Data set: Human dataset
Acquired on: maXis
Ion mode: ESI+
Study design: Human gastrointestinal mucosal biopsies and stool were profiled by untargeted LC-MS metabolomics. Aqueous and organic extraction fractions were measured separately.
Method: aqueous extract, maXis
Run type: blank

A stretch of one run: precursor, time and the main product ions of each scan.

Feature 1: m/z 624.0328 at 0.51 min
LARGE (> 15 %): 622.0292
SMALL (≤ 15 %): 624.0335 / 558.0148 / 541.0051 / 540.0049 / 477.9884 / 475.9936 / 455.9865 / 413.9755 / 393.9681

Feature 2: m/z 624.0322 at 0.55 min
LARGE (> 15 %): 622.0285
SMALL (≤ 15 %): 624.0319 / 558.0138 / 540.0045 / 477.9879 / 475.9932 / 455.9851 / 413.9751 / 393.9695

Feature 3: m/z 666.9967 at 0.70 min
LARGE (> 15 %): 622.0269
SMALL (≤ 15 %): 624.0342 / 623.0315 / 540.0023 / 477.9864 / 415.9723 / 393.9709

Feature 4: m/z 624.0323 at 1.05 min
LARGE (> 15 %): 622.0286
SMALL (≤ 15 %): 624.0312 / 558.0140 / 540.0047 / 477.9873 / 475.9915 / 455.9855 / 413.9746 / 393.9684

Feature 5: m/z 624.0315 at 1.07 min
LARGE (> 15 %): 622.0287
SMALL (≤ 15 %): 624.0314 / 558.0138 / 540.0048 / 477.9881 / 475.9910 / 455.9859 / 393.9679 / 331.9514

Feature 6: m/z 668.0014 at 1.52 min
LARGE (> 15 %): 623.0345 / 622.0273 / 540.0121
SMALL (≤ 15 %): 627.8052 / 624.0138 / 622.5914 / 558.0259 / 541.0368 / 331.9503 / 289.9348

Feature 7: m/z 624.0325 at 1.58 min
LARGE (> 15 %): 622.0291
SMALL (≤ 15 %): 624.0304 / 558.0148 / 540.0044 / 477.9886 / 475.9918 / 455.9860 / 413.9747 / 393.9692 / 331.9518

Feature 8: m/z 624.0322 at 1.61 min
LARGE (> 15 %): 622.0292
SMALL (≤ 15 %): 624.0335 / 558.0155 / 540.0052 / 477.9881 / 475.9925 / 455.9846 / 415.9717 / 393.9696

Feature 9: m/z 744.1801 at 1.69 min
LARGE (> 15 %): 259.1047 / 240.1290 / 215.1358 / 205.0630 / 195.0751 / 187.1425 / 159.0876 / 129.1014 / 120.0788 / 102.0536

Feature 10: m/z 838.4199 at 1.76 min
LARGE (> 15 %): 311.1951 / 290.1450 / 240.0960 / 217.1346 / 183.1459 / 159.0903 / 136.0730 / 129.1010 / 120.0797 / 110.0702

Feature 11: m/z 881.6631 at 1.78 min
LARGE (> 15 %): 287.0962 / 229.1232 / 217.0855 / 216.0907 / 186.1257 / 173.1291 / 173.0941 / 136.0772 / 129.1008 / 120.0800

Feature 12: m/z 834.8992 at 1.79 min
LARGE (> 15 %): 271.1436 / 216.1370 / 216.0966 / 186.0922 / 171.1482 / 169.0936 / 159.0889 / 136.0753 / 129.1015 / 120.0794

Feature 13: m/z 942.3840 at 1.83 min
LARGE (> 15 %): 630.4136 / 356.1409 / 213.1628 / 187.0729 / 159.0894 / 157.0945 / 136.0745 / 129.1015 / 120.0798 / 110.0696

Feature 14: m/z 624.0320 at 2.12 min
LARGE (> 15 %): 622.0289
SMALL (≤ 15 %): 624.0356 / 558.0162 / 540.0050 / 477.9884 / 475.9913 / 455.9879 / 393.9702 / 331.9523

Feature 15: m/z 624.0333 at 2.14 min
LARGE (> 15 %): 622.0286
SMALL (≤ 15 %): 624.0311 / 558.0148 / 540.0045 / 477.9878 / 475.9920 / 455.9859 / 415.9699 / 413.9752 / 393.9691

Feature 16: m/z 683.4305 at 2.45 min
LARGE (> 15 %): 683.4352 / 622.0316
SMALL (≤ 15 %): 428.1101 / 423.0581 / 409.7299 / 277.0934 / 271.1466 / 264.1453 / 212.7950 / 181.1190

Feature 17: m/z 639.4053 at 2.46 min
LARGE (> 15 %): 639.4066
SMALL (≤ 15 %): 326.2181 / 325.1491 / 230.0086 / 184.0736 / 177.1153 / 156.9898 / 133.0602 / 127.1497 / 125.0270

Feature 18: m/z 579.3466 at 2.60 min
LARGE (> 15 %): 579.3502 / 301.1416
SMALL (≤ 15 %): 564.3457 / 389.2355 / 357.1933 / 335.1574 / 275.9665 / 214.1340 / 111.0434 / 79.0344

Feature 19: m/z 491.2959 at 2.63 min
LARGE (> 15 %): 491.2941 / 368.6823
SMALL (≤ 15 %): 404.7256 / 306.2561 / 268.1536 / 227.0879 / 226.9321 / 214.9522 / 174.0836 / 120.0805

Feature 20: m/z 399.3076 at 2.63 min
LARGE (> 15 %): 399.3065 / 395.9702 / 351.9657 / 347.9852 / 311.9449 / 117.9580 / 115.9626
SMALL (≤ 15 %): 358.9896 / 353.1923 / 185.0103

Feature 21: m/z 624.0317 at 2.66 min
LARGE (> 15 %): 622.0284
SMALL (≤ 15 %): 624.0316 / 558.0150 / 540.0054 / 477.9875 / 475.9916 / 455.9846 / 415.9716 / 393.9699 / 351.9604

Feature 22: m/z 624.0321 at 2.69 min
LARGE (> 15 %): 622.0287
SMALL (≤ 15 %): 624.0311 / 558.0145 / 540.0048 / 477.9860 / 475.9923 / 455.9872 / 413.9767 / 393.9697

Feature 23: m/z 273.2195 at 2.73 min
LARGE (> 15 %): 273.2174 / 258.1961 / 201.1607 / 163.1088 / 135.0793
SMALL (≤ 15 %): 213.1248 / 188.1157 / 161.1306 / 145.0992 / 111.0791

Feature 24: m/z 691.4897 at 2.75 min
LARGE (> 15 %): 691.4933
SMALL (≤ 15 %): 668.9576 / 668.7057 / 440.7234 / 436.6642 / 371.1617 / 369.2990 / 364.2929 / 328.7744 / 109.1012

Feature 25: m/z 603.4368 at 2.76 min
LARGE (> 15 %): 603.4377
SMALL (≤ 15 %): 576.9716 / 475.6522 / 357.1715 / 308.9414 / 294.9637 / 291.2339 / 266.8737 / 158.9699 / 133.0822

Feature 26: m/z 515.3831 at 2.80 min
LARGE (> 15 %): 515.3849 / 257.2477
SMALL (≤ 15 %): 475.3129 / 450.2824 / 220.9656 / 195.9983 / 178.0724 / 176.9812 / 161.0590 / 143.0155

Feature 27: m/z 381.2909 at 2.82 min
LARGE (> 15 %): 381.2935 / 379.2983 / 327.1985 / 250.0118 / 240.1016 / 227.0309 / 214.2491 / 144.0558 / 139.0799 / 137.1283

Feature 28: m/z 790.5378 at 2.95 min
LARGE (> 15 %): 607.5479 / 606.5334 / 605.5347 / 267.2578
SMALL (≤ 15 %): 421.2574 / 352.2758 / 339.2809 / 184.0654 / 111.1124 / 110.0980

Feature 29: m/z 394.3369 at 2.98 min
LARGE (> 15 %): 394.3369 / 134.0923
SMALL (≤ 15 %): 349.2320 / 329.2332 / 323.2513 / 255.0916 / 229.0636 / 225.0338 / 184.9805 / 183.0675

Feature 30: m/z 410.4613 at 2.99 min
LARGE (> 15 %): 410.4604
SMALL (≤ 15 %): 301.1290 / 286.1397 / 241.0701 / 241.0455 / 224.1147 / 218.1852 / 184.8900 / 172.1059 / 122.1119
